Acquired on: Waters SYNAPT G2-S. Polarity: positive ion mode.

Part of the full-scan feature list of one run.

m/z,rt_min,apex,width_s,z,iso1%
412.763,18.94,3.7e2,87,-,-
386.839,18.94,3.5e2,95,-,-
429.775,18.94,3.4e2,48,-,-
376.854,18.94,3.2e2,39,-,-
471.760,18.94,3.1e2,120,-,-
362.814,18.94,2.5e2,41,-,-
398.790,18.94,2.3e2,39,-,-
489.738,18.94,2.2e2,36,-,-
349.813,18.94,2.1e2,31,-,-
472.768,18.94,1.9e2,59,-,-
239.874,18.94,1.5e2,16,-,-
367.832,19.00,1.2e3,48,-,-
345.852,19.00,6.7e2,75,-,-
348.886,19.00,4.6e2,48,-,-
296.900,19.00,3.9e2,44,-,-
387.805,19.00,3.6e2,67,-,-
419.781,19.00,3.2e2,59,-,-
361.822,19.00,3.1e2,44,-,-
560.262,19.00,2.3e2,59,2,60
257.887,19.00,2.2e2,67,-,-
437.824,19.00,2.1e2,33,-,-
318.852,19.08,6.2e2,112,-,-
297.834,19.08,5.2e2,88,-,-
309.871,19.08,4.0e2,36,-,-
464.079,19.08,4.0e2,116,-,-
317.819,19.08,3.4e2,56,-,-
370.840,19.08,3.2e2,56,-,-
394.783,19.08,3.1e2,75,-,-
373.813,19.08,2.6e2,59,-,-
340.839,19.14,4.3e2,39,-,-
375.809,19.14,4.2e2,41,-,-
347.819,19.14,3.5e2,79,-,-
330.850,19.14,3.3e2,20,-,-
457.768,19.14,3.3e2,211,-,-
328.870,19.14,3.0e2,64,-,-
258.886,19.14,2.9e2,24,-,-
218.867,19.14,2.6e2,33,-,-
468.751,19.14,2.3e2,33,-,-
413.796,19.14,2.1e2,28,-,-
486.759,19.14,1.9e2,28,-,-
480.781,19.21,2.2e2,36,-,-
393.824,19.21,2.1e2,24,-,-
429.237,19.27,4.7e2,67,-,-
474.765,19.27,4.3e2,64,-,-
275.890,19.27,3.7e2,20,-,-
357.849,19.27,3.2e2,36,-,-
408.790,19.27,3.2e2,48,-,-
370.051,19.27,3.1e2,28,-,-
363.867,19.27,2.9e2,100,-,-
383.849,19.27,2.4e2,31,-,-
319.817,19.27,2.3e2,48,-,-
466.752,19.27,1.8e2,48,-,-
467.809,19.33,3.9e2,33,-,-
484.766,19.33,2.9e2,75,-,-
584.718,19.33,2.8e2,139,-,-
475.809,19.33,2.2e2,56,-,-
435.785,19.33,2.0e2,56,-,-
463.813,19.33,2.0e2,28,-,-
367.824,19.41,6.7e2,28,-,-
391.817,19.41,4.2e2,20,-,-
407.825,19.41,3.8e2,16,-,-
295.840,19.41,3.8e2,44,-,-
310.871,19.41,2.3e2,56,-,-
420.781,19.41,2.1e2,36,-,-
469.763,19.41,1.5e2,31,-,-
402.801,19.46,5.4e2,39,-,-
464.776,19.46,3.0e2,151,-,-
395.819,19.46,2.6e2,24,-,-
308.855,19.46,2.5e2,31,-,-
412.789,19.46,2.1e2,28,-,-
359.839,19.46,2.1e2,41,-,-
195.911,19.54,4.7e2,31,-,-
363.859,19.54,4.2e2,84,-,-
368.834,19.54,4.1e2,156,-,-
447.812,19.54,4.1e2,36,-,-
352.826,19.54,4.1e2,28,-,-
370.830,19.54,3.3e2,151,-,-
538.276,19.54,2.8e2,75,-,-
507.751,19.54,2.8e2,87,-,-
497.117,19.54,2.5e2,41,-,-
397.789,19.54,2.5e2,28,-,-
408.849,19.54,2.1e2,39,-,-
492.775,19.54,2.1e2,20,-,-
556.714,19.54,2.0e2,41,-,-
376.815,19.54,2.0e2,31,-,-
339.830,19.60,7.4e2,64,-,-
425.790,19.60,2.5e2,31,-,-
342.829,19.60,2.0e2,23,-,-
308.869,19.68,5.3e2,77,-,-
389.813,19.68,4.5e2,80,-,-
463.777,19.68,3.3e2,80,-,-
439.785,19.68,2.3e2,28,-,-
357.840,19.74,8.4e2,126,-,-
391.809,19.74,3.6e2,24,-,-
501.763,19.74,3.3e2,84,-,-
368.840,19.74,3.0e2,33,-,-
371.804,19.74,3.0e2,67,-,-
336.863,19.74,2.7e2,28,-,-
508.107,19.74,2.7e2,23,-,-
281.864,19.74,2.2e2,51,-,-
440.791,19.74,2.0e2,33,-,-
434.785,19.74,1.9e2,43,-,-
414.265,19.79,6.4e2,60,-,-
311.834,19.79,4.2e2,79,-,-
552.741,19.79,4.2e2,33,-,-
492.781,19.79,3.8e2,36,-,-
418.780,19.79,3.2e2,33,-,-
362.817,19.79,2.9e2,39,-,-
316.869,19.79,2.8e2,20,-,-
417.808,19.79,2.0e2,16,-,-
408.825,19.87,4.9e2,87,-,-
373.817,19.87,3.2e2,39,-,-
401.811,19.87,2.7e2,35,-,-
546.736,19.87,2.3e2,23,-,-
414.838,19.87,1.8e2,39,-,-
262.861,19.93,5.3e2,84,-,-
477.777,19.93,4.1e2,28,-,-
302.888,19.93,3.7e2,28,-,-
445.803,19.93,3.3e2,36,-,-
464.747,19.93,3.3e2,52,-,-
447.808,19.93,3.2e2,36,-,-
340.843,19.93,2.8e2,36,-,-
218.929,19.93,2.5e2,24,-,-
375.842,19.93,2.4e2,48,-,-
409.783,19.93,2.3e2,48,-,-
454.792,19.93,1.7e2,39,-,-
327.836,19.93,1.6e2,24,-,-
367.828,20.01,1.1e3,48,-,-
401.800,20.01,4.1e2,67,-,-
393.820,20.01,3.3e2,52,-,-
375.810,20.01,3.3e2,28,-,-
414.761,20.01,2.6e2,143,-,-
347.841,20.01,2.6e2,36,-,-
294.829,20.01,2.6e2,52,-,-
302.821,20.01,2.4e2,39,-,-
497.111,20.01,2.3e2,92,-,-
329.809,20.01,2.2e2,21,-,-
281.098,20.01,2.1e2,24,-,-
314.878,20.06,4.5e2,48,-,-
411.795,20.06,4.4e2,71,-,-
385.832,20.06,4.2e2,63,-,-
319.849,20.06,4.1e2,43,-,-
424.789,20.06,4.0e2,48,-,-
270.913,20.06,3.3e2,31,-,-
317.817,20.06,3.2e2,56,-,-
479.744,20.06,2.9e2,39,-,-
382.834,20.06,2.6e2,31,-,-
392.824,20.06,2.5e2,39,-,-
398.830,20.06,2.5e2,100,-,-
487.759,20.06,2.4e2,28,-,-
430.239,20.14,3.7e2,48,-,-
262.922,20.14,3.1e2,39,-,-
437.823,20.14,2.7e2,44,-,-
325.833,20.20,6.1e2,43,-,-
405.849,20.20,2.8e2,39,-,-
553.747,20.20,2.2e2,31,-,-
324.830,20.26,5.3e2,56,-,-
348.886,20.26,4.3e2,49,-,-
302.075,20.26,3.2e2,87,-,-
489.744,20.26,2.6e2,56,-,-
399.801,20.34,9.8e2,92,-,-
308.865,20.34,7.5e2,48,-,-
428.034,20.34,6.1e2,48,-,-
195.913,20.34,4.5e2,39,-,-
361.817,20.34,4.3e2,36,-,-
397.829,20.34,3.6e2,59,-,-
377.852,20.34,3.4e2,41,-,-
387.839,20.34,3.3e2,41,-,-
364.822,20.34,2.9e2,15,-,-
241.883,20.34,2.7e2,33,-,-
239.876,20.34,2.7e2,36,-,-
459.763,20.34,2.5e2,52,-,-
359.835,20.34,2.4e2,48,-,-
366.793,20.34,1.7e2,28,-,-
318.860,20.39,6.5e2,44,-,-
296.905,20.39,5.7e2,49,-,-
363.859,20.39,5.4e2,28,-,-
389.807,20.39,3.6e2,31,-,-
527.154,20.39,3.3e2,39,-,-
380.826,20.39,3.1e2,61,-,-
421.783,20.39,2.9e2,112,-,-
471.784,20.39,2.2e2,56,-,-
347.814,20.47,5.4e2,115,-,-
664.173,20.47,4.5e2,48,-,-
370.050,20.47,4.0e2,48,-,-
435.781,20.47,3.9e2,36,-,-
475.807,20.47,3.9e2,41,-,-
470.787,20.47,3.6e2,20,-,-
354.871,20.47,3.1e2,23,-,-
349.789,20.47,2.7e2,36,-,-
462.265,20.47,2.4e2,39,-,-
383.850,20.47,2.3e2,59,-,-
302.851,20.47,2.2e2,87,-,-
391.817,20.53,5.1e2,39,-,-
314.874,20.53,3.9e2,80,-,-
214.920,20.53,3.6e2,48,-,-
387.807,20.53,3.5e2,100,-,-
430.911,20.53,3.4e2,67,-,-
299.831,20.53,3.3e2,56,-,-
360.880,20.53,3.3e2,20,-,-
252.876,20.53,2.4e2,36,-,-
230.890,20.53,2.4e2,24,-,-
432.777,20.53,2.2e2,56,-,-
397.790,20.61,3.6e2,48,-,-
312.837,20.61,2.9e2,84,-,-
332.848,20.61,2.8e2,43,-,-
245.893,20.61,2.5e2,20,-,-
427.766,20.61,2.5e2,36,-,-
429.230,20.61,2.3e2,48,-,-
469.756,20.61,2.3e2,51,-,-
524.749,20.61,2.2e2,15,-,-
342.830,20.61,2.0e2,28,-,-
407.787,20.67,4.8e2,180,-,-
318.851,20.67,4.1e2,28,-,-
302.080,20.67,3.9e2,52,-,-
296.909,20.67,3.7e2,20,-,-
437.818,20.67,3.7e2,76,-,-
552.754,20.67,3.6e2,84,-,-
447.801,20.67,2.7e2,48,-,-
248.878,20.67,2.7e2,36,-,-
130.050,20.67,2.1e2,36,-,-
389.821,20.67,1.8e2,24,-,-
425.763,20.67,1.6e2,23,-,-
346.817,20.67,1.5e2,20,-,-
412.759,20.72,4.2e2,92,-,-
375.850,20.72,3.7e2,75,-,-
429.764,20.72,3.0e2,31,-,-
409.817,20.72,2.9e2,97,-,-
410.786,20.72,2.5e2,23,-,-
371.838,20.72,2.4e2,44,-,-
278.833,20.72,2.1e2,44,-,-
395.789,20.72,2.0e2,36,-,-
136.063,20.80,7.9e2,64,-,-
262.864,20.80,5.9e2,51,-,-
474.772,20.80,4.9e2,67,-,-
401.806,20.80,4.8e2,56,-,-
331.841,20.80,4.3e2,76,-,-
355.070,20.80,3.6e2,179,-,-
281.860,20.80,3.5e2,36,-,-
468.758,20.80,3.3e2,162,-,-
323.828,20.80,3.0e2,76,-,-
312.854,20.80,2.3e2,36,-,-
351.836,20.80,2.2e2,56,-,-
242.924,20.80,2.2e2,100,-,-
369.832,20.86,1.1e3,223,-,-
255.876,20.86,5.8e2,56,-,-
275.890,20.86,5.7e2,28,-,-
308.858,20.86,4.2e2,72,-,-
297.875,20.86,2.7e2,56,-,-
335.822,20.86,2.4e2,36,-,-
239.878,20.86,2.4e2,20,-,-
477.782,20.86,2.4e2,39,-,-
480.791,20.86,2.2e2,28,-,-
360.886,20.94,5.9e2,24,-,-
387.833,20.94,3.9e2,61,-,-
474.763,20.94,3.2e2,120,-,-
664.162,20.94,3.1e2,49,-,-
484.759,20.94,3.0e2,16,-,-
386.800,20.94,3.0e2,136,-,-
441.295,20.94,2.9e2,41,-,-
486.764,20.94,2.6e2,51,-,-
403.810,20.94,2.4e2,72,-,-
417.775,20.94,2.4e2,56,-,-
303.884,20.94,2.3e2,36,-,-
400.796,20.94,2.3e2,21,-,-
411.759,20.99,4.6e2,44,-,-
280.865,20.99,3.8e2,92,-,-
394.785,20.99,3.3e2,84,-,-
486.757,20.99,2.6e2,67,-,-
467.818,20.99,2.5e2,33,-,-
480.776,20.99,2.4e2,31,-,-
441.779,20.99,2.1e2,31,-,-
313.846,20.99,1.9e2,28,-,-
396.791,21.07,6.1e2,139,-,-
370.836,21.07,3.6e2,28,-,-
414.769,21.07,2.9e2,28,-,-
440.764,21.07,2.2e2,67,-,-
480.745,21.07,1.8e2,48,-,-
385.839,21.13,1.2e3,44,1,36
367.833,21.13,9.0e2,56,1,32
325.835,21.13,5.3e2,51,-,-
408.825,21.13,4.3e2,80,-,-
264.901,21.13,3.7e2,35,-,-
447.810,21.13,3.4e2,95,-,-
336.860,21.13,3.3e2,64,-,-
286.914,21.13,3.0e2,56,-,-
230.893,21.13,3.0e2,28,-,-
467.785,21.13,2.7e2,36,-,-
407.780,21.13,2.7e2,64,-,-
386.809,21.13,2.1e2,24,-,-
387.799,21.13,1.7e2,31,-,-
480.948,21.13,1.3e2,36,-,-
218.929,21.19,9.0e2,28,-,-
296.903,21.19,5.8e2,48,-,-
282.904,21.19,5.4e2,79,-,-
257.887,21.19,5.4e2,108,-,-
348.886,21.19,5.2e2,51,-,-
362.924,21.19,4.9e2,59,-,-
245.893,21.19,4.9e2,20,-,-
403.805,21.19,3.4e2,72,-,-
382.833,21.19,2.4e2,72,-,-
325.863,21.19,2.1e2,31,-,-
240.885,21.27,8.9e2,28,-,-
304.890,21.27,3.7e2,56,-,-
362.818,21.27,3.2e2,56,-,-
357.807,21.27,3.1e2,143,-,-
408.787,21.27,2.9e2,28,-,-
479.741,21.27,2.8e2,44,-,-
373.812,21.27,2.5e2,20,-,-
333.868,21.27,2.4e2,39,-,-
365.787,21.27,2.2e2,39,-,-
293.878,21.27,2.0e2,48,-,-
328.877,21.32,8.1e2,72,-,-
239.876,21.32,6.6e2,39,-,-
379.790,21.32,4.6e2,123,-,-
419.779,21.32,4.1e2,135,-,-
350.825,21.32,4.0e2,44,-,-
376.856,21.32,3.6e2,48,-,-
270.914,21.32,3.4e2,28,-,-
424.792,21.32,3.2e2,72,-,-
355.067,21.32,3.2e2,16,-,-
179.916,21.32,3.0e2,84,-,-
389.805,21.32,2.8e2,39,-,-
262.921,21.32,2.6e2,51,-,-
319.842,21.32,2.6e2,20,-,-
468.763,21.32,2.4e2,36,-,-
401.773,21.32,2.3e2,28,-,-
406.792,21.32,1.5e2,23,-,-
414.270,21.40,7.4e2,28,-,-
318.854,21.40,5.3e2,35,-,-
330.846,21.40,5.2e2,72,-,-
397.795,21.40,4.7e2,108,-,-
400.806,21.40,3.3e2,41,-,-
244.908,21.40,2.7e2,20,-,-
291.855,21.40,2.6e2,61,-,-
321.883,21.40,2.5e2,51,-,-
370.047,21.40,2.1e2,44,-,-
309.864,21.46,6.0e2,159,-,-
281.863,21.46,4.0e2,21,-,-
364.825,21.46,3.8e2,28,-,-
363.821,21.46,3.5e2,28,-,-
381.817,21.46,3.1e2,64,-,-
430.908,21.46,3.0e2,76,-,-
479.750,21.46,2.9e2,100,-,-
430.241,21.54,4.3e2,39,-,-
457.772,21.54,2.8e2,31,-,-
355.842,21.54,2.1e2,25,-,-
371.825,21.54,1.9e2,23,-,-
369.827,21.59,8.9e2,31,-,-
408.793,21.59,3.7e2,41,-,-
461.770,21.59,3.5e2,107,-,-
462.772,21.59,3.2e2,100,-,-
397.828,21.59,3.1e2,56,-,-
509.744,21.59,2.9e2,25,-,-
266.913,21.59,2.8e2,61,-,-
286.881,21.59,2.8e2,56,-,-
339.800,21.59,2.6e2,76,-,-
507.758,21.59,2.0e2,20,-,-
486.763,21.59,2.0e2,44,-,-
191.940,21.65,1.4e3,52,-,-
224.912,21.65,8.8e2,28,-,-
301.846,21.65,7.8e2,123,-,-
308.865,21.65,6.6e2,48,-,-
286.921,21.65,5.2e2,136,-,-
318.860,21.65,3.9e2,51,-,-
268.875,21.65,3.7e2,95,-,-
320.858,21.65,3.3e2,84,-,-
464.772,21.65,3.1e2,51,-,-
367.819,21.65,2.7e2,40,-,-
408.815,21.65,2.7e2,72,-,-
251.901,21.65,2.5e2,28,-,-
338.862,21.65,1.7e2,28,-,-
302.077,21.73,5.2e2,108,-,-
424.785,21.73,3.8e2,40,-,-
280.869,21.73,3.2e2,16,-,-
396.799,21.73,2.5e2,39,-,-
290.854,21.79,5.9e2,28,-,-
270.905,21.79,5.2e2,39,-,-
234.900,21.79,4.2e2,56,-,-
264.860,21.79,4.1e2,44,-,-
305.863,21.79,3.7e2,56,-,-
377.854,21.79,3.0e2,135,-,-
352.832,21.79,2.6e2,28,-,-
421.775,21.79,2.1e2,76,-,-
299.829,21.79,1.8e2,31,-,-
267.875,21.87,9.5e2,56,-,-
392.815,21.87,7.7e2,72,-,-
389.814,21.87,5.2e2,80,-,-
357.836,21.87,4.8e2,44,-,-
418.777,21.87,4.7e2,52,-,-
332.849,21.87,4.7e2,51,-,-
477.777,21.87,4.4e2,64,-,-
375.809,21.87,3.4e2,64,-,-
492.777,21.87,3.4e2,64,-,-
475.812,21.87,2.9e2,56,-,-
325.830,21.87,2.7e2,48,-,-
373.811,21.87,2.6e2,49,-,-
351.835,21.87,2.1e2,16,-,-
399.832,21.87,1.9e2,49,-,-
437.785,21.87,1.7e2,36,-,-
